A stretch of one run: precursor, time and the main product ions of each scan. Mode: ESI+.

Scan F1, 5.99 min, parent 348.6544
  mass:110.0992 | RelativeIntensity:27
  mass:144.0891 | RelativeIntensity:37
  mass:178.0832 | RelativeIntensity:48
  mass:259.1221 | RelativeIntensity:54
  mass:260.1151 | RelativeIntensity:30
  mass:262.1468 | RelativeIntensity:61
  mass:265.0917 | RelativeIntensity:34
  mass:272.1026 | RelativeIntensity:29
  mass:275.1086 | RelativeIntensity:57
  mass:277.1440 | RelativeIntensity:30
  mass:310.1461 | RelativeIntensity:27
  mass:319.1444 | RelativeIntensity:100
  mass:336.1591 | RelativeIntensity:29
  mass:340.1454 | RelativeIntensity:60

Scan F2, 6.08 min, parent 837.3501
  mass:164.0678 | RelativeIntensity:21
  mass:181.1012 | RelativeIntensity:5
  mass:235.1082 | RelativeIntensity:30
  mass:236.1122 | RelativeIntensity:12
  mass:237.1210 | RelativeIntensity:7
  mass:262.0747 | RelativeIntensity:12
  mass:276.0965 | RelativeIntensity:7
  mass:279.0981 | RelativeIntensity:100
  mass:280.1003 | RelativeIntensity:16
  mass:281.1071 | RelativeIntensity:17
  mass:431.1277 | RelativeIntensity:16
  mass:432.1261 | RelativeIntensity:8
  mass:433.2348 | RelativeIntensity:7
  mass:793.3698 | RelativeIntensity:7

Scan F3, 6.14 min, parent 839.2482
  mass:164.0700 | RelativeIntensity:2
  mass:279.0970 | RelativeIntensity:5
  mass:362.0828 | RelativeIntensity:2
  mass:363.1217 | RelativeIntensity:2
  mass:371.0686 | RelativeIntensity:2
  mass:387.1284 | RelativeIntensity:20
  mass:388.1398 | RelativeIntensity:6
  mass:389.1360 | RelativeIntensity:2
  mass:409.1363 | RelativeIntensity:8
  mass:415.0555 | RelativeIntensity:2
  mass:431.1213 | RelativeIntensity:100
  mass:432.1250 | RelativeIntensity:30
  mass:433.1200 | RelativeIntensity:4
  mass:448.0957 | RelativeIntensity:2

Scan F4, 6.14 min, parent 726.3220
  mass:135.8519 | RelativeIntensity:5
  mass:141.0614 | RelativeIntensity:4
  mass:160.1185 | RelativeIntensity:4
  mass:251.0974 | RelativeIntensity:4
  mass:253.1164 | RelativeIntensity:9
  mass:280.0750 | RelativeIntensity:6
  mass:297.1080 | RelativeIntensity:38
  mass:298.0932 | RelativeIntensity:100
  mass:298.1380 | RelativeIntensity:4
  mass:299.0936 | RelativeIntensity:14
  mass:312.1118 | RelativeIntensity:8
  mass:325.1416 | RelativeIntensity:6
  mass:371.0561 | RelativeIntensity:4
  mass:565.5981 | RelativeIntensity:4

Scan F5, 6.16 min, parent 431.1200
  mass:151.9814 | RelativeIntensity:13
  mass:170.0966 | RelativeIntensity:42
  mass:173.0213 | RelativeIntensity:12
  mass:205.0133 | RelativeIntensity:16
  mass:207.0812 | RelativeIntensity:13
  mass:227.0787 | RelativeIntensity:12
  mass:284.1291 | RelativeIntensity:13
  mass:290.0982 | RelativeIntensity:19
  mass:293.0482 | RelativeIntensity:14
  mass:314.1004 | RelativeIntensity:22
  mass:363.1431 | RelativeIntensity:18
  mass:387.1313 | RelativeIntensity:90
  mass:388.1381 | RelativeIntensity:19
  mass:431.1213 | RelativeIntensity:100

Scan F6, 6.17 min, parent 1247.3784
  mass:269.2620 | RelativeIntensity:4
  mass:286.2870 | RelativeIntensity:4
  mass:324.0343 | RelativeIntensity:5
  mass:339.8434 | RelativeIntensity:4
  mass:363.1204 | RelativeIntensity:4
  mass:387.1322 | RelativeIntensity:6
  mass:409.1374 | RelativeIntensity:18
  mass:431.1208 | RelativeIntensity:100
  mass:432.1260 | RelativeIntensity:23
  mass:447.0860 | RelativeIntensity:5
  mass:533.1559 | RelativeIntensity:4
  mass:652.1512 | RelativeIntensity:4
  mass:708.7080 | RelativeIntensity:4
  mass:1061.6603 | RelativeIntensity:6

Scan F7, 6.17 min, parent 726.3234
  mass:148.0204 | RelativeIntensity:6
  mass:165.0788 | RelativeIntensity:5
  mass:182.0804 | RelativeIntensity:14
  mass:253.1177 | RelativeIntensity:6
  mass:254.1009 | RelativeIntensity:7
  mass:272.1418 | RelativeIntensity:9
  mass:280.0795 | RelativeIntensity:7
  mass:297.1068 | RelativeIntensity:23
  mass:298.0928 | RelativeIntensity:100
  mass:299.0916 | RelativeIntensity:22
  mass:300.1029 | RelativeIntensity:12
  mass:312.1057 | RelativeIntensity:17
  mass:365.0762 | RelativeIntensity:7
  mass:445.7503 | RelativeIntensity:6

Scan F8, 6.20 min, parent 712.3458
  mass:102.1150 | RelativeIntensity:8
  mass:135.0087 | RelativeIntensity:9
  mass:164.0721 | RelativeIntensity:11
  mass:182.0814 | RelativeIntensity:9
  mass:223.1102 | RelativeIntensity:9
  mass:235.1098 | RelativeIntensity:9
  mass:240.0878 | RelativeIntensity:12
  mass:258.1251 | RelativeIntensity:12
  mass:281.1011 | RelativeIntensity:19
  mass:284.1141 | RelativeIntensity:100
  mass:285.1187 | RelativeIntensity:20
  mass:294.1057 | RelativeIntensity:15
  mass:365.1028 | RelativeIntensity:8
  mass:567.7060 | RelativeIntensity:9

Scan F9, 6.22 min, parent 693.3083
  mass:178.0861 | RelativeIntensity:23
  mass:182.0849 | RelativeIntensity:24
  mass:193.0835 | RelativeIntensity:14
  mass:223.1076 | RelativeIntensity:17
  mass:253.1157 | RelativeIntensity:27
  mass:279.0983 | RelativeIntensity:30
  mass:280.0834 | RelativeIntensity:32
  mass:292.1652 | RelativeIntensity:13
  mass:293.1161 | RelativeIntensity:18
  mass:294.1045 | RelativeIntensity:24
  mass:297.1093 | RelativeIntensity:100
  mass:298.0989 | RelativeIntensity:28
  mass:337.1693 | RelativeIntensity:16
  mass:338.1451 | RelativeIntensity:15

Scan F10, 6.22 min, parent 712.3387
  mass:163.0711 | RelativeIntensity:7
  mass:167.0730 | RelativeIntensity:8
  mass:224.1511 | RelativeIntensity:8
  mass:236.0861 | RelativeIntensity:7
  mass:240.0291 | RelativeIntensity:8
  mass:240.0853 | RelativeIntensity:25
  mass:241.0860 | RelativeIntensity:15
  mass:254.1068 | RelativeIntensity:10
  mass:280.1011 | RelativeIntensity:21
  mass:284.1118 | RelativeIntensity:100
  mass:285.1191 | RelativeIntensity:19
  mass:366.2030 | RelativeIntensity:8
  mass:399.7782 | RelativeIntensity:7
  mass:515.0812 | RelativeIntensity:7

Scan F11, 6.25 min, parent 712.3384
  mass:164.0726 | RelativeIntensity:6
  mass:190.0916 | RelativeIntensity:5
  mass:222.0778 | RelativeIntensity:6
  mass:222.1115 | RelativeIntensity:7
  mass:225.0428 | RelativeIntensity:5
  mass:233.1137 | RelativeIntensity:5
  mass:240.0868 | RelativeIntensity:18
  mass:253.0926 | RelativeIntensity:5
  mass:254.1026 | RelativeIntensity:7
  mass:284.1139 | RelativeIntensity:100
  mass:285.0726 | RelativeIntensity:5
  mass:285.1129 | RelativeIntensity:14
  mass:286.1173 | RelativeIntensity:7
  mass:578.1201 | RelativeIntensity:5

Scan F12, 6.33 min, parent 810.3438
  mass:171.0894 | RelativeIntensity:10
  mass:204.0683 | RelativeIntensity:10
  mass:206.0805 | RelativeIntensity:12
  mass:210.1288 | RelativeIntensity:11
  mass:222.0757 | RelativeIntensity:15
  mass:252.0843 | RelativeIntensity:100
  mass:253.0896 | RelativeIntensity:20
  mass:254.0979 | RelativeIntensity:11
  mass:283.1034 | RelativeIntensity:12
  mass:310.9665 | RelativeIntensity:10
  mass:325.1711 | RelativeIntensity:9
  mass:448.6545 | RelativeIntensity:11
  mass:483.8591 | RelativeIntensity:9
  mass:736.3391 | RelativeIntensity:11

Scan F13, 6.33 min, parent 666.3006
  mass:181.1867 | RelativeIntensity:11
  mass:187.0279 | RelativeIntensity:10
  mass:194.0969 | RelativeIntensity:11
  mass:222.0738 | RelativeIntensity:14
  mass:240.0860 | RelativeIntensity:30
  mass:247.1434 | RelativeIntensity:11
  mass:252.0893 | RelativeIntensity:16
  mass:252.8823 | RelativeIntensity:10
  mass:270.0953 | RelativeIntensity:100
  mass:270.8975 | RelativeIntensity:10
  mass:271.0978 | RelativeIntensity:35
  mass:289.0492 | RelativeIntensity:10
  mass:294.9969 | RelativeIntensity:10
  mass:624.3369 | RelativeIntensity:10

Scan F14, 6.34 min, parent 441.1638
  mass:109.0651 | RelativeIntensity:15
  mass:137.0600 | RelativeIntensity:20
  mass:165.0551 | RelativeIntensity:100
  mass:166.0590 | RelativeIntensity:10
  mass:180.0672 | RelativeIntensity:10
  mass:181.0742 | RelativeIntensity:9
  mass:197.0806 | RelativeIntensity:12
  mass:289.0617 | RelativeIntensity:19
  mass:289.0962 | RelativeIntensity:13
  mass:313.0962 | RelativeIntensity:12
  mass:341.0908 | RelativeIntensity:11
  mass:359.1038 | RelativeIntensity:9
  mass:373.1180 | RelativeIntensity:11
  mass:411.1541 | RelativeIntensity:9

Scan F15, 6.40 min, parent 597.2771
  mass:133.0610 | RelativeIntensity:12
  mass:140.0710 | RelativeIntensity:13
  mass:162.0938 | RelativeIntensity:13
  mass:165.0547 | RelativeIntensity:23
  mass:179.0700 | RelativeIntensity:37
  mass:180.0992 | RelativeIntensity:16
  mass:194.1179 | RelativeIntensity:12
  mass:208.0946 | RelativeIntensity:44
  mass:211.0973 | RelativeIntensity:16
  mass:222.1111 | RelativeIntensity:37
  mass:240.1220 | RelativeIntensity:100
  mass:241.1227 | RelativeIntensity:14
  mass:322.1483 | RelativeIntensity:19
  mass:340.1553 | RelativeIntensity:22

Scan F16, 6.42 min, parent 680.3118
  mass:144.0805 | RelativeIntensity:7
  mass:164.0707 | RelativeIntensity:12
  mass:190.0857 | RelativeIntensity:8
  mass:222.0776 | RelativeIntensity:17
  mass:234.0778 | RelativeIntensity:8
  mass:236.0892 | RelativeIntensity:9
  mass:252.0843 | RelativeIntensity:100
  mass:253.0870 | RelativeIntensity:18
  mass:254.0996 | RelativeIntensity:23
  mass:266.1019 | RelativeIntensity:12
  mass:280.0822 | RelativeIntensity:10
  mass:280.1138 | RelativeIntensity:7
  mass:309.1368 | RelativeIntensity:7
  mass:545.6407 | RelativeIntensity:7

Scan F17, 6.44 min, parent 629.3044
  mass:121.0665 | RelativeIntensity:16
  mass:123.0820 | RelativeIntensity:17
  mass:144.0776 | RelativeIntensity:19
  mass:153.0506 | RelativeIntensity:18
  mass:167.0713 | RelativeIntensity:23
  mass:179.0714 | RelativeIntensity:40
  mass:193.0891 | RelativeIntensity:27
  mass:208.0928 | RelativeIntensity:17
  mass:211.0964 | RelativeIntensity:35
  mass:229.1066 | RelativeIntensity:100
  mass:238.1147 | RelativeIntensity:15
  mass:243.1210 | RelativeIntensity:23
  mass:286.1628 | RelativeIntensity:15
  mass:629.3039 | RelativeIntensity:24

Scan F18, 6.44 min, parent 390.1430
  mass:164.0712 | RelativeIntensity:59
  mass:165.0744 | RelativeIntensity:24
  mass:179.0593 | RelativeIntensity:19
  mass:180.0681 | RelativeIntensity:100
  mass:181.0753 | RelativeIntensity:40
  mass:199.0898 | RelativeIntensity:20
  mass:208.0608 | RelativeIntensity:20
  mass:209.0708 | RelativeIntensity:17
  mass:226.0737 | RelativeIntensity:39
  mass:227.0843 | RelativeIntensity:22
  mass:286.1324 | RelativeIntensity:85
  mass:301.0944 | RelativeIntensity:20
  mass:314.1341 | RelativeIntensity:21
  mass:344.1388 | RelativeIntensity:31

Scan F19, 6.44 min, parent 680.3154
  mass:164.0722 | RelativeIntensity:11
  mass:165.0785 | RelativeIntensity:8
  mass:190.0840 | RelativeIntensity:10
  mass:222.0722 | RelativeIntensity:10
  mass:222.1094 | RelativeIntensity:7
  mass:225.1124 | RelativeIntensity:7
  mass:252.0849 | RelativeIntensity:100
  mass:253.0902 | RelativeIntensity:6
  mass:254.0982 | RelativeIntensity:30
  mass:266.0988 | RelativeIntensity:11
  mass:284.1143 | RelativeIntensity:10
  mass:291.1175 | RelativeIntensity:7
  mass:347.1765 | RelativeIntensity:10
  mass:409.1385 | RelativeIntensity:6

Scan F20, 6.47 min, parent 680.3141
  mass:164.0713 | RelativeIntensity:8
  mass:176.0821 | RelativeIntensity:9
  mass:178.0897 | RelativeIntensity:11
  mass:190.0880 | RelativeIntensity:18
  mass:198.0628 | RelativeIntensity:10
  mass:204.0697 | RelativeIntensity:10
  mass:222.0738 | RelativeIntensity:32
  mass:240.1163 | RelativeIntensity:10
  mass:252.0876 | RelativeIntensity:100
  mass:253.0903 | RelativeIntensity:28
  mass:254.1011 | RelativeIntensity:20
  mass:265.1530 | RelativeIntensity:9
  mass:266.1027 | RelativeIntensity:23
  mass:280.1202 | RelativeIntensity:17

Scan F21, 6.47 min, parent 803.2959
  mass:144.0801 | RelativeIntensity:38
  mass:170.0990 | RelativeIntensity:18
  mass:223.1190 | RelativeIntensity:20
  mass:240.1262 | RelativeIntensity:17
  mass:272.1491 | RelativeIntensity:21
  mass:317.1305 | RelativeIntensity:36
  mass:321.1612 | RelativeIntensity:19
  mass:349.1508 | RelativeIntensity:55
  mass:350.1550 | RelativeIntensity:33
  mass:511.1671 | RelativeIntensity:16
  mass:529.1993 | RelativeIntensity:48
  mass:530.1926 | RelativeIntensity:24
  mass:673.2537 | RelativeIntensity:18
  mass:803.3003 | RelativeIntensity:100

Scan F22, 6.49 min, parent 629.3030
  mass:109.0649 | RelativeIntensity:20
  mass:123.0441 | RelativeIntensity:17
  mass:133.0623 | RelativeIntensity:30
  mass:141.0552 | RelativeIntensity:20
  mass:151.0771 | RelativeIntensity:17
  mass:167.0707 | RelativeIntensity:17
  mass:179.0695 | RelativeIntensity:43
  mass:193.0880 | RelativeIntensity:22
  mass:211.0991 | RelativeIntensity:45
  mass:229.1069 | RelativeIntensity:100
  mass:230.1139 | RelativeIntensity:20
  mass:243.1216 | RelativeIntensity:21
  mass:611.3107 | RelativeIntensity:19
  mass:629.3080 | RelativeIntensity:42

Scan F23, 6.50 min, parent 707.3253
  mass:164.0709 | RelativeIntensity:47
  mass:178.0847 | RelativeIntensity:10
  mass:208.0924 | RelativeIntensity:8
  mass:235.1069 | RelativeIntensity:26
  mass:262.0682 | RelativeIntensity:8
  mass:279.0976 | RelativeIntensity:100
  mass:280.0947 | RelativeIntensity:20
  mass:281.0971 | RelativeIntensity:9
  mass:281.1159 | RelativeIntensity:9
  mass:293.1115 | RelativeIntensity:9
  mass:294.0976 | RelativeIntensity:31
  mass:308.1159 | RelativeIntensity:12
  mass:311.1170 | RelativeIntensity:10
  mass:351.1507 | RelativeIntensity:16

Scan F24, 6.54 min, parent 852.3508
  mass:110.8564 | RelativeIntensity:5
  mass:164.0717 | RelativeIntensity:38
  mass:165.0744 | RelativeIntensity:11
  mass:166.0851 | RelativeIntensity:6
  mass:192.1028 | RelativeIntensity:5
  mass:250.1118 | RelativeIntensity:6
  mass:294.0973 | RelativeIntensity:100
  mass:295.0994 | RelativeIntensity:12
  mass:296.1160 | RelativeIntensity:7
  mass:393.1793 | RelativeIntensity:5
  mass:395.1968 | RelativeIntensity:6
  mass:453.0963 | RelativeIntensity:5
  mass:560.2556 | RelativeIntensity:5
  mass:808.3636 | RelativeIntensity:5

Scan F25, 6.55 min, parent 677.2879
  mass:164.0696 | RelativeIntensity:25
  mass:170.0974 | RelativeIntensity:14
  mass:178.0826 | RelativeIntensity:14
  mass:190.0868 | RelativeIntensity:14
  mass:222.0730 | RelativeIntensity:23
  mass:252.0861 | RelativeIntensity:100
  mass:254.1354 | RelativeIntensity:14
  mass:281.1267 | RelativeIntensity:17
  mass:292.1729 | RelativeIntensity:17
  mass:293.1149 | RelativeIntensity:32
  mass:353.1868 | RelativeIntensity:59
  mass:443.1801 | RelativeIntensity:26
  mass:497.2229 | RelativeIntensity:18
  mass:515.2375 | RelativeIntensity:51

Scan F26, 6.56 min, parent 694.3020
  mass:163.0391 | RelativeIntensity:30
  mass:210.1112 | RelativeIntensity:19
  mass:222.0763 | RelativeIntensity:43
  mass:266.1017 | RelativeIntensity:54
  mass:280.0812 | RelativeIntensity:23
  mass:282.0969 | RelativeIntensity:24
  mass:293.1088 | RelativeIntensity:32
  mass:294.0981 | RelativeIntensity:23
  mass:298.0917 | RelativeIntensity:100
  mass:299.0930 | RelativeIntensity:19
  mass:301.1065 | RelativeIntensity:18
  mass:334.1548 | RelativeIntensity:19
  mass:336.1551 | RelativeIntensity:52
  mass:337.1421 | RelativeIntensity:39

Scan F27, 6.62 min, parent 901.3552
  mass:169.1218 | RelativeIntensity:12
  mass:289.0611 | RelativeIntensity:13
  mass:339.0958 | RelativeIntensity:16
  mass:359.1019 | RelativeIntensity:24
  mass:360.1076 | RelativeIntensity:11
  mass:377.1144 | RelativeIntensity:41
  mass:378.1146 | RelativeIntensity:15
  mass:391.1299 | RelativeIntensity:92
  mass:392.1340 | RelativeIntensity:15
  mass:409.1384 | RelativeIntensity:100
  mass:410.1441 | RelativeIntensity:24
  mass:739.3048 | RelativeIntensity:49
  mass:740.3056 | RelativeIntensity:29
  mass:901.3571 | RelativeIntensity:14

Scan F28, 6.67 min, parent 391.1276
  mass:244.1051 | RelativeIntensity:12
  mass:257.1077 | RelativeIntensity:24
  mass:259.1235 | RelativeIntensity:38
  mass:272.0956 | RelativeIntensity:12
  mass:285.1011 | RelativeIntensity:13
  mass:287.1171 | RelativeIntensity:20
  mass:289.1337 | RelativeIntensity:13
  mass:303.1107 | RelativeIntensity:58
  mass:315.1140 | RelativeIntensity:11
  mass:331.1073 | RelativeIntensity:25
  mass:345.1216 | RelativeIntensity:32
  mass:347.1361 | RelativeIntensity:16
  mass:359.1015 | RelativeIntensity:11
  mass:391.1261 | RelativeIntensity:100

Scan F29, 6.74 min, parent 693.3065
  mass:163.0366 | RelativeIntensity:33
  mass:208.0979 | RelativeIntensity:29
  mass:222.0723 | RelativeIntensity:47
  mass:240.1244 | RelativeIntensity:29
  mass:249.1188 | RelativeIntensity:44
  mass:266.1009 | RelativeIntensity:84
  mass:268.1169 | RelativeIntensity:29
  mass:276.0829 | RelativeIntensity:32
  mass:293.1148 | RelativeIntensity:100
  mass:294.0990 | RelativeIntensity:47
  mass:311.1156 | RelativeIntensity:23
  mass:334.1422 | RelativeIntensity:22
  mass:336.1534 | RelativeIntensity:55
  mass:337.1542 | RelativeIntensity:30

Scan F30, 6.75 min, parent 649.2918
  mass:160.0755 | RelativeIntensity:9
  mass:166.0866 | RelativeIntensity:9
  mass:186.0754 | RelativeIntensity:9
  mass:204.0996 | RelativeIntensity:17
  mass:222.0775 | RelativeIntensity:10
  mass:236.0937 | RelativeIntensity:12
  mass:247.1444 | RelativeIntensity:9
  mass:252.0859 | RelativeIntensity:24
  mass:254.1041 | RelativeIntensity:30
  mass:256.1176 | RelativeIntensity:9
  mass:266.1028 | RelativeIntensity:100
  mass:278.0901 | RelativeIntensity:11
  mass:309.1403 | RelativeIntensity:39
  mass:415.4525 | RelativeIntensity:9

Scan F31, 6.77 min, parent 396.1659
  mass:144.0795 | RelativeIntensity:100
  mass:145.0813 | RelativeIntensity:10
  mass:153.0565 | RelativeIntensity:9
  mass:176.0741 | RelativeIntensity:8
  mass:209.0754 | RelativeIntensity:9
  mass:215.0738 | RelativeIntensity:8
  mass:226.0733 | RelativeIntensity:11
  mass:227.0665 | RelativeIntensity:9
  mass:227.0895 | RelativeIntensity:9
  mass:263.0791 | RelativeIntensity:10
  mass:289.0607 | RelativeIntensity:13
  mass:307.0611 | RelativeIntensity:9
  mass:321.0854 | RelativeIntensity:11
  mass:372.1402 | RelativeIntensity:13

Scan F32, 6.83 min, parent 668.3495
  mass:166.0885 | RelativeIntensity:9
  mass:196.0957 | RelativeIntensity:8
  mass:208.1026 | RelativeIntensity:10
  mass:210.1150 | RelativeIntensity:7
  mass:211.1147 | RelativeIntensity:12
  mass:240.0657 | RelativeIntensity:5
  mass:240.1222 | RelativeIntensity:100
  mass:241.1256 | RelativeIntensity:20
  mass:252.0852 | RelativeIntensity:13
  mass:265.1569 | RelativeIntensity:6
  mass:266.0992 | RelativeIntensity:17
  mass:267.1032 | RelativeIntensity:5
  mass:293.1775 | RelativeIntensity:5
  mass:309.1467 | RelativeIntensity:12

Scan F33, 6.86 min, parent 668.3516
  mass:115.8827 | RelativeIntensity:7
  mass:127.0942 | RelativeIntensity:8
  mass:146.0582 | RelativeIntensity:7
  mass:166.0864 | RelativeIntensity:9
  mass:191.9538 | RelativeIntensity:8
  mass:197.0751 | RelativeIntensity:7
  mass:210.1159 | RelativeIntensity:12
  mass:240.0865 | RelativeIntensity:10
  mass:240.1228 | RelativeIntensity:100
  mass:241.1265 | RelativeIntensity:16
  mass:254.1046 | RelativeIntensity:7
  mass:254.1403 | RelativeIntensity:8
  mass:266.1038 | RelativeIntensity:12
  mass:284.1194 | RelativeIntensity:7

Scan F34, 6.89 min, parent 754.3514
  mass:164.0704 | RelativeIntensity:29
  mass:166.0807 | RelativeIntensity:9
  mass:180.1006 | RelativeIntensity:10
  mass:182.0895 | RelativeIntensity:11
  mass:196.0998 | RelativeIntensity:34
  mass:208.0882 | RelativeIntensity:11
  mass:222.1129 | RelativeIntensity:9
  mass:282.1176 | RelativeIntensity:14
  mass:296.1116 | RelativeIntensity:9
  mass:326.1213 | RelativeIntensity:100
  mass:327.1280 | RelativeIntensity:16
  mass:328.1263 | RelativeIntensity:10
  mass:356.1377 | RelativeIntensity:10
  mass:523.2481 | RelativeIntensity:24

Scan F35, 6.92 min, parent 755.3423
  mass:144.0822 | RelativeIntensity:13
  mass:164.0675 | RelativeIntensity:15
  mass:166.0829 | RelativeIntensity:16
  mass:170.0951 | RelativeIntensity:12
  mass:178.0857 | RelativeIntensity:13
  mass:196.0951 | RelativeIntensity:34
  mass:208.0984 | RelativeIntensity:13
  mass:240.1243 | RelativeIntensity:19
  mass:265.1463 | RelativeIntensity:12
  mass:278.1379 | RelativeIntensity:14
  mass:326.1225 | RelativeIntensity:100
  mass:327.1258 | RelativeIntensity:31
  mass:328.1272 | RelativeIntensity:15
  mass:523.2447 | RelativeIntensity:14

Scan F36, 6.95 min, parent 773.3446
  mass:144.0770 | RelativeIntensity:17
  mass:154.0870 | RelativeIntensity:16
  mass:179.0702 | RelativeIntensity:76
  mass:180.0695 | RelativeIntensity:21
  mass:197.0772 | RelativeIntensity:21
  mass:208.0972 | RelativeIntensity:23
  mass:211.0958 | RelativeIntensity:55
  mass:222.1113 | RelativeIntensity:100
  mass:223.1109 | RelativeIntensity:28
  mass:240.1203 | RelativeIntensity:51
  mass:254.1399 | RelativeIntensity:100
  mass:255.1409 | RelativeIntensity:22
  mass:340.1637 | RelativeIntensity:17
  mass:346.1299 | RelativeIntensity:16

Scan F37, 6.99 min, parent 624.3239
  mass:129.9507 | RelativeIntensity:6
  mass:144.0805 | RelativeIntensity:9
  mass:151.0614 | RelativeIntensity:9
  mass:156.0842 | RelativeIntensity:6
  mass:165.0801 | RelativeIntensity:6
  mass:166.0859 | RelativeIntensity:21
  mass:195.1102 | RelativeIntensity:6
  mass:196.0957 | RelativeIntensity:100
  mass:197.0963 | RelativeIntensity:7
  mass:221.1246 | RelativeIntensity:6
  mass:240.1182 | RelativeIntensity:8
  mass:352.1674 | RelativeIntensity:6
  mass:401.2079 | RelativeIntensity:10
  mass:604.2355 | RelativeIntensity:6

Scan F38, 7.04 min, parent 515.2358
  mass:144.0793 | RelativeIntensity:23
  mass:182.0988 | RelativeIntensity:13
  mass:186.0948 | RelativeIntensity:15
  mass:221.1043 | RelativeIntensity:21
  mass:266.1132 | RelativeIntensity:14
  mass:279.1128 | RelativeIntensity:17
  mass:281.1267 | RelativeIntensity:38
  mass:291.1145 | RelativeIntensity:15
  mass:294.0714 | RelativeIntensity:13
  mass:323.1411 | RelativeIntensity:16
  mass:353.1855 | RelativeIntensity:100
  mass:354.1911 | RelativeIntensity:57
  mass:411.1541 | RelativeIntensity:13
  mass:443.1813 | RelativeIntensity:27

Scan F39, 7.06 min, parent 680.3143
  mass:190.0854 | RelativeIntensity:20
  mass:204.1025 | RelativeIntensity:16
  mass:208.0977 | RelativeIntensity:21
  mass:252.0870 | RelativeIntensity:100
  mass:254.1031 | RelativeIntensity:72
  mass:264.1266 | RelativeIntensity:25
  mass:266.1072 | RelativeIntensity:38
  mass:280.0836 | RelativeIntensity:23
  mass:280.1128 | RelativeIntensity:39
  mass:284.1091 | RelativeIntensity:17
  mass:294.1020 | RelativeIntensity:33
  mass:295.1001 | RelativeIntensity:24
  mass:295.1282 | RelativeIntensity:15
  mass:309.1448 | RelativeIntensity:17

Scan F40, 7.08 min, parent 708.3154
  mass:164.0700 | RelativeIntensity:21
  mass:178.0843 | RelativeIntensity:39
  mass:221.1346 | RelativeIntensity:22
  mass:254.1330 | RelativeIntensity:20
  mass:279.0952 | RelativeIntensity:48
  mass:280.1100 | RelativeIntensity:36
  mass:293.1123 | RelativeIntensity:23
  mass:294.0999 | RelativeIntensity:40
  mass:295.0989 | RelativeIntensity:22
  mass:308.1132 | RelativeIntensity:100
  mass:312.1075 | RelativeIntensity:45
  mass:326.1263 | RelativeIntensity:35
  mass:336.1530 | RelativeIntensity:30
  mass:351.1569 | RelativeIntensity:73

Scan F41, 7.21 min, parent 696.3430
  mass:178.0903 | RelativeIntensity:7
  mass:222.0747 | RelativeIntensity:9
  mass:236.0962 | RelativeIntensity:6
  mass:238.1044 | RelativeIntensity:9
  mass:249.1574 | RelativeIntensity:6
  mass:266.1026 | RelativeIntensity:13
  mass:268.1179 | RelativeIntensity:100
  mass:269.1212 | RelativeIntensity:16
  mass:280.0811 | RelativeIntensity:5
  mass:282.1220 | RelativeIntensity:5
  mass:294.0990 | RelativeIntensity:29
  mass:295.0984 | RelativeIntensity:15
  mass:308.1268 | RelativeIntensity:5
  mass:337.1418 | RelativeIntensity:15

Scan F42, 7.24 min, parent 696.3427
  mass:178.0869 | RelativeIntensity:16
  mass:182.0865 | RelativeIntensity:21
  mass:222.0758 | RelativeIntensity:51
  mass:224.0946 | RelativeIntensity:16
  mass:266.1004 | RelativeIntensity:45
  mass:267.1092 | RelativeIntensity:17
  mass:268.1174 | RelativeIntensity:100
  mass:269.1190 | RelativeIntensity:23
  mass:294.0979 | RelativeIntensity:73
  mass:295.1037 | RelativeIntensity:23
  mass:312.1056 | RelativeIntensity:28
  mass:336.1555 | RelativeIntensity:23
  mass:337.1370 | RelativeIntensity:58
  mass:338.1405 | RelativeIntensity:21

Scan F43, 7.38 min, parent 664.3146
  mass:164.0670 | RelativeIntensity:15
  mass:205.1101 | RelativeIntensity:11
  mass:208.1008 | RelativeIntensity:7
  mass:222.0756 | RelativeIntensity:18
  mass:236.0915 | RelativeIntensity:100
  mass:237.0956 | RelativeIntensity:14
  mass:250.1092 | RelativeIntensity:12
  mass:266.1048 | RelativeIntensity:33
  mass:267.1095 | RelativeIntensity:9
  mass:268.1205 | RelativeIntensity:16
  mass:273.1516 | RelativeIntensity:9
  mass:293.1456 | RelativeIntensity:12
  mass:395.2003 | RelativeIntensity:8
  mass:515.2117 | RelativeIntensity:7

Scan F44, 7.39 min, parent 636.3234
  mass:164.0703 | RelativeIntensity:20
  mass:197.0751 | RelativeIntensity:10
  mass:208.0972 | RelativeIntensity:100
  mass:209.1000 | RelativeIntensity:22
  mass:210.1105 | RelativeIntensity:19
  mass:222.1110 | RelativeIntensity:17
  mass:225.1124 | RelativeIntensity:11
  mass:236.0907 | RelativeIntensity:10
  mass:265.1576 | RelativeIntensity:9
  mass:328.2036 | RelativeIntensity:9
  mass:348.0991 | RelativeIntensity:9
  mass:401.1519 | RelativeIntensity:9
  mass:499.2144 | RelativeIntensity:11
  mass:500.1842 | RelativeIntensity:16

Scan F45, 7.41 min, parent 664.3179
  mass:164.0682 | RelativeIntensity:11
  mass:179.0764 | RelativeIntensity:10
  mass:222.0758 | RelativeIntensity:22
  mass:236.0917 | RelativeIntensity:100
  mass:237.0938 | RelativeIntensity:11
  mass:240.1181 | RelativeIntensity:10
  mass:250.1111 | RelativeIntensity:16
  mass:251.1069 | RelativeIntensity:12
  mass:252.0876 | RelativeIntensity:9
  mass:264.1158 | RelativeIntensity:10
  mass:266.1005 | RelativeIntensity:32
  mass:267.1001 | RelativeIntensity:10
  mass:293.1540 | RelativeIntensity:17
  mass:564.2495 | RelativeIntensity:10

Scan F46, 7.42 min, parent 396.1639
  mass:95.9616 | RelativeIntensity:11
  mass:143.0727 | RelativeIntensity:16
  mass:144.0811 | RelativeIntensity:100
  mass:158.0967 | RelativeIntensity:14
  mass:170.0957 | RelativeIntensity:30
  mass:180.0712 | RelativeIntensity:14
  mass:204.1137 | RelativeIntensity:11
  mass:252.1453 | RelativeIntensity:12
  mass:270.1020 | RelativeIntensity:13
  mass:298.0952 | RelativeIntensity:11
  mass:340.1356 | RelativeIntensity:11
  mass:351.9920 | RelativeIntensity:12
  mass:368.1493 | RelativeIntensity:11
  mass:372.1454 | RelativeIntensity:11

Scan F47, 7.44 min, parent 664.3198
  mass:164.0720 | RelativeIntensity:19
  mass:178.0879 | RelativeIntensity:19
  mass:204.0717 | RelativeIntensity:15
  mass:222.0781 | RelativeIntensity:28
  mass:236.0913 | RelativeIntensity:100
  mass:237.0909 | RelativeIntensity:23
  mass:249.1632 | RelativeIntensity:15
  mass:250.1091 | RelativeIntensity:27
  mass:264.1308 | RelativeIntensity:25
  mass:266.1035 | RelativeIntensity:54
  mass:268.1137 | RelativeIntensity:22
  mass:269.1154 | RelativeIntensity:22
  mass:280.1167 | RelativeIntensity:15
  mass:323.1552 | RelativeIntensity:17

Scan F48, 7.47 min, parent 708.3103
  mass:164.0704 | RelativeIntensity:26
  mass:178.0856 | RelativeIntensity:57
  mass:182.0817 | RelativeIntensity:33
  mass:279.0995 | RelativeIntensity:23
  mass:280.1165 | RelativeIntensity:48
  mass:282.1323 | RelativeIntensity:57
  mass:294.0963 | RelativeIntensity:98
  mass:308.1110 | RelativeIntensity:98
  mass:309.1157 | RelativeIntensity:38
  mass:312.1085 | RelativeIntensity:25
  mass:326.1223 | RelativeIntensity:53
  mass:337.1386 | RelativeIntensity:46
  mass:351.1538 | RelativeIntensity:100
  mass:352.1543 | RelativeIntensity:34

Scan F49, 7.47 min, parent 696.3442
  mass:222.0775 | RelativeIntensity:20
  mass:238.1078 | RelativeIntensity:17
  mass:266.1011 | RelativeIntensity:54
  mass:267.1065 | RelativeIntensity:19
  mass:268.1168 | RelativeIntensity:100
  mass:269.1206 | RelativeIntensity:20
  mass:280.0786 | RelativeIntensity:13
  mass:294.0921 | RelativeIntensity:21
  mass:294.1378 | RelativeIntensity:11
  mass:295.1045 | RelativeIntensity:11
  mass:298.0930 | RelativeIntensity:11
  mass:337.1364 | RelativeIntensity:18
  mass:347.1347 | RelativeIntensity:14
  mass:382.1871 | RelativeIntensity:11

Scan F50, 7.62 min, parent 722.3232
  mass:146.0625 | RelativeIntensity:12
  mass:178.0828 | RelativeIntensity:44
  mass:221.1267 | RelativeIntensity:12
  mass:223.1442 | RelativeIntensity:23
  mass:294.0971 | RelativeIntensity:27
  mass:296.1090 | RelativeIntensity:14
  mass:307.1642 | RelativeIntensity:23
  mass:308.1128 | RelativeIntensity:100
  mass:309.1147 | RelativeIntensity:24
  mass:326.1225 | RelativeIntensity:30
  mass:340.1446 | RelativeIntensity:14
  mass:351.1534 | RelativeIntensity:84
  mass:352.1541 | RelativeIntensity:18
  mass:353.1562 | RelativeIntensity:14

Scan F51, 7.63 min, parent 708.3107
  mass:164.0699 | RelativeIntensity:13
  mass:178.0858 | RelativeIntensity:17
  mass:249.1591 | RelativeIntensity:20
  mass:280.1190 | RelativeIntensity:15
  mass:282.0948 | RelativeIntensity:9
  mass:282.1310 | RelativeIntensity:21
  mass:294.0959 | RelativeIntensity:100
  mass:295.0988 | RelativeIntensity:10
  mass:308.1092 | RelativeIntensity:12
  mass:312.1088 | RelativeIntensity:30
  mass:337.1404 | RelativeIntensity:59
  mass:338.1430 | RelativeIntensity:14
  mass:351.1503 | RelativeIntensity:12
  mass:352.1603 | RelativeIntensity:8

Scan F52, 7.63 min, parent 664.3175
  mass:164.0689 | RelativeIntensity:14
  mass:178.0823 | RelativeIntensity:15
  mass:222.0732 | RelativeIntensity:41
  mass:222.1162 | RelativeIntensity:16
  mass:224.0858 | RelativeIntensity:22
  mass:224.1319 | RelativeIntensity:16
  mass:236.0921 | RelativeIntensity:100
  mass:237.0922 | RelativeIntensity:23
  mass:250.1050 | RelativeIntensity:45
  mass:261.1266 | RelativeIntensity:17
  mass:266.1022 | RelativeIntensity:58
  mass:268.1169 | RelativeIntensity:37
  mass:280.1172 | RelativeIntensity:20
  mass:293.1451 | RelativeIntensity:15

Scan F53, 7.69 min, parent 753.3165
  mass:165.0552 | RelativeIntensity:17
  mass:307.0717 | RelativeIntensity:10
  mass:315.1137 | RelativeIntensity:10
  mass:359.1006 | RelativeIntensity:31
  mass:360.1063 | RelativeIntensity:11
  mass:363.1308 | RelativeIntensity:12
  mass:377.1113 | RelativeIntensity:40
  mass:378.1143 | RelativeIntensity:13
  mass:391.1268 | RelativeIntensity:70
  mass:392.1351 | RelativeIntensity:20
  mass:393.1332 | RelativeIntensity:11
  mass:409.1401 | RelativeIntensity:100
  mass:410.1407 | RelativeIntensity:20
  mass:753.3102 | RelativeIntensity:20

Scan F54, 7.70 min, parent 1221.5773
  mass:139.0371 | RelativeIntensity:16
  mass:179.0667 | RelativeIntensity:15
  mass:211.0950 | RelativeIntensity:100
  mass:212.0970 | RelativeIntensity:12
  mass:240.1229 | RelativeIntensity:24
  mass:255.1540 | RelativeIntensity:11
  mass:268.1613 | RelativeIntensity:22
  mass:272.1476 | RelativeIntensity:15
  mass:273.1534 | RelativeIntensity:18
  mass:466.2106 | RelativeIntensity:12
  mass:513.1671 | RelativeIntensity:12
  mass:611.2910 | RelativeIntensity:61
  mass:612.2963 | RelativeIntensity:45
  mass:613.3252 | RelativeIntensity:22

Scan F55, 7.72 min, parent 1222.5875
  mass:130.8622 | RelativeIntensity:11
  mass:179.0754 | RelativeIntensity:20
  mass:194.1274 | RelativeIntensity:11
  mass:211.0977 | RelativeIntensity:88
  mass:240.1209 | RelativeIntensity:10
  mass:243.1251 | RelativeIntensity:20
  mass:245.1266 | RelativeIntensity:13
  mass:254.1383 | RelativeIntensity:11
  mass:272.1474 | RelativeIntensity:22
  mass:579.2518 | RelativeIntensity:11
  mass:611.2922 | RelativeIntensity:100
  mass:612.2997 | RelativeIntensity:47
  mass:613.3072 | RelativeIntensity:14
  mass:643.3205 | RelativeIntensity:13

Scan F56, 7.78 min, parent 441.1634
  mass:109.0629 | RelativeIntensity:12
  mass:137.0586 | RelativeIntensity:22
  mass:165.0559 | RelativeIntensity:100
  mass:167.0613 | RelativeIntensity:9
  mass:180.0682 | RelativeIntensity:10
  mass:197.0788 | RelativeIntensity:19
  mass:206.0807 | RelativeIntensity:13
  mass:290.1107 | RelativeIntensity:9
  mass:313.1049 | RelativeIntensity:13
  mass:321.0859 | RelativeIntensity:14
  mass:345.1249 | RelativeIntensity:13
  mass:359.1079 | RelativeIntensity:10
  mass:373.1223 | RelativeIntensity:15
  mass:391.1286 | RelativeIntensity:32

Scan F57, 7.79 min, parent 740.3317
  mass:152.0712 | RelativeIntensity:15
  mass:178.0863 | RelativeIntensity:23
  mass:180.1028 | RelativeIntensity:40
  mass:223.1452 | RelativeIntensity:25
  mass:233.1200 | RelativeIntensity:12
  mass:296.1205 | RelativeIntensity:15
  mass:307.1654 | RelativeIntensity:22
  mass:308.1122 | RelativeIntensity:100
  mass:308.1671 | RelativeIntensity:16
  mass:309.1172 | RelativeIntensity:12
  mass:312.1120 | RelativeIntensity:13
  mass:326.1243 | RelativeIntensity:22
  mass:351.1541 | RelativeIntensity:82
  mass:352.1604 | RelativeIntensity:27

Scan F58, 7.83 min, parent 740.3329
  mass:152.0754 | RelativeIntensity:22
  mass:178.0861 | RelativeIntensity:35
  mass:208.0926 | RelativeIntensity:22
  mass:264.1179 | RelativeIntensity:25
  mass:293.1109 | RelativeIntensity:21
  mass:296.1114 | RelativeIntensity:22
  mass:297.1269 | RelativeIntensity:19
  mass:308.1118 | RelativeIntensity:100
  mass:309.1189 | RelativeIntensity:27
  mass:310.1240 | RelativeIntensity:24
  mass:326.1211 | RelativeIntensity:21
  mass:336.1523 | RelativeIntensity:21
  mass:351.1544 | RelativeIntensity:75
  mass:352.1512 | RelativeIntensity:33

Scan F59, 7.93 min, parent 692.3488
  mass:164.0725 | RelativeIntensity:35
  mass:170.0938 | RelativeIntensity:9
  mass:178.0831 | RelativeIntensity:12
  mass:191.0891 | RelativeIntensity:8
  mass:249.1599 | RelativeIntensity:9
  mass:264.1239 | RelativeIntensity:100
  mass:265.1272 | RelativeIntensity:9
  mass:266.1030 | RelativeIntensity:34
  mass:278.1362 | RelativeIntensity:22
  mass:294.0942 | RelativeIntensity:17
  mass:308.1124 | RelativeIntensity:20
  mass:309.1266 | RelativeIntensity:9
  mass:317.2098 | RelativeIntensity:8
  mass:381.1832 | RelativeIntensity:21

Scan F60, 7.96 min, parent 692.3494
  mass:164.0718 | RelativeIntensity:40
  mass:165.0738 | RelativeIntensity:14
  mass:166.0907 | RelativeIntensity:18
  mass:170.0983 | RelativeIntensity:13
  mass:264.1223 | RelativeIntensity:100
  mass:266.1043 | RelativeIntensity:26
  mass:266.1402 | RelativeIntensity:18
  mass:267.1038 | RelativeIntensity:15
  mass:278.1393 | RelativeIntensity:25
  mass:294.0944 | RelativeIntensity:20
  mass:307.1573 | RelativeIntensity:19
  mass:308.1107 | RelativeIntensity:38
  mass:319.1269 | RelativeIntensity:11
  mass:337.1421 | RelativeIntensity:13

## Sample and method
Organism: Psychotria acuminata
Mass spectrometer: impact
Preparation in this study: Plant extracts analysed at 10x, 20x or 100x dilution by LC-MS/MS on a Bruker impact QTOF.
Dose: 100x dilution
Material: plant extract
Dataset: Psychotria Plant Extracts
Tags: Psychotria, Plant
